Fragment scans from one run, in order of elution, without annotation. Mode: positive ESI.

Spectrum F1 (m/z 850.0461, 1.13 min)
63.9313/13%; 244.0968/15%; 298.1004/14%; 447.7791/16%; 520.0658/12%; 539.8706/14%; 632.9991/14%; 675.9681/11%; 703.0450/11%; 745.2468/14%; 747.2832/16%; 789.0916/12%; 807.9969/100%; 808.9924/25%

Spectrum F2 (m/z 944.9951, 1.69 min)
135.0020/55%; 153.9787/46%; 158.0182/43%; 412.9438/48%; 549.9264/76%; 584.0839/65%; 592.8265/45%; 652.9797/65%; 738.3546/72%; 744.1076/50%; 796.9455/44%; 851.0678/73%; 856.9060/45%; 944.9938/100%

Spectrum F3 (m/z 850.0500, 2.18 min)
168.0351/10%; 177.0507/8%; 201.0501/10%; 302.9486/9%; 355.0639/8%; 519.9342/10%; 599.0767/8%; 623.0109/11%; 639.3113/10%; 685.1342/10%; 770.9758/9%; 807.4456/8%; 808.0004/100%; 809.0015/15%

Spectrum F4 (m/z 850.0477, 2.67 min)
135.0018/12%; 137.0304/10%; 173.0373/16%; 295.1111/11%; 392.9455/12%; 396.2506/10%; 439.8804/14%; 549.9259/13%; 551.9089/11%; 675.9963/10%; 696.8649/16%; 790.8509/12%; 807.9911/100%; 813.9201/10%

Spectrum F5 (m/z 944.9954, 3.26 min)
132.9885/36%; 136.0039/28%; 168.0557/31%; 186.9917/38%; 239.1313/33%; 241.0688/26%; 442.0973/27%; 531.8318/37%; 566.9118/36%; 604.9637/28%; 630.8851/27%; 771.0585/32%; 903.1343/32%; 944.9868/100%

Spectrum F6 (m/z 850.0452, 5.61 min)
140.0651/14%; 173.9877/14%; 419.0818/14%; 443.8918/15%; 451.9611/14%; 569.4037/16%; 590.8865/19%; 606.0590/16%; 629.8265/14%; 630.7797/18%; 693.0601/16%; 753.0754/14%; 808.0003/100%; 809.0066/25%

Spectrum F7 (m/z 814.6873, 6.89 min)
134.9995/7%; 146.0133/11%; 146.9805/8%; 184.0742/100%; 185.0856/13%; 413.2747/8%; 423.1571/8%; 445.9968/8%; 550.5133/8%; 577.5296/8%; 630.5651/8%; 670.1531/8%; 671.5896/10%; 757.5498/10%

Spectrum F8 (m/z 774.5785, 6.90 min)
123.1393/17%; 184.0742/100%; 195.0050/30%; 231.1270/16%; 264.2751/20%; 385.2809/17%; 432.1268/23%; 476.9133/16%; 535.2294/21%; 574.5398/19%; 578.5430/16%; 639.0646/16%; 670.6268/16%; 713.1318/17%

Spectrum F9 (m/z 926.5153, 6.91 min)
118.0855/5%; 295.2101/6%; 336.1007/6%; 337.2772/13%; 338.2777/7%; 639.2506/7%; 680.9516/8%; 836.3549/7%; 898.7305/7%; 921.3559/5%; 922.0107/100%; 922.6838/6%; 923.0123/71%; 924.0106/26%

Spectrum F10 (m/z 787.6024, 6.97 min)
95.0899/5%; 124.9990/5%; 135.0178/5%; 183.8487/7%; 183.9000/5%; 184.0746/100%; 185.0786/20%; 186.0903/5%; 246.9713/8%; 293.9882/7%; 341.3024/6%; 425.1052/6%; 603.5284/5%; 605.5506/10%

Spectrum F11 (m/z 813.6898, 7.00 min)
155.0706/9%; 155.1795/9%; 183.9673/12%; 184.0735/100%; 186.0791/8%; 252.2790/8%; 292.9121/8%; 337.2710/9%; 455.2374/9%; 552.5106/9%; 594.0163/9%; 609.9009/11%; 675.2823/8%; 811.5160/8%

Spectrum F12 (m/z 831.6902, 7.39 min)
105.0721/4%; 184.0736/100%; 185.0769/18%; 204.0847/8%; 279.0564/5%; 575.5052/5%; 667.5129/5%; 689.6380/5%; 690.6505/4%; 760.4627/4%; 831.6857/6%

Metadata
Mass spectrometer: maXis
Study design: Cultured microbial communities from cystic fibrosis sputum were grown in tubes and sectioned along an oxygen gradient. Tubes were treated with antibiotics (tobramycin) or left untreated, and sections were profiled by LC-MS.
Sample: run type: blank
Project: 3D WinCF Tubes
MassIVE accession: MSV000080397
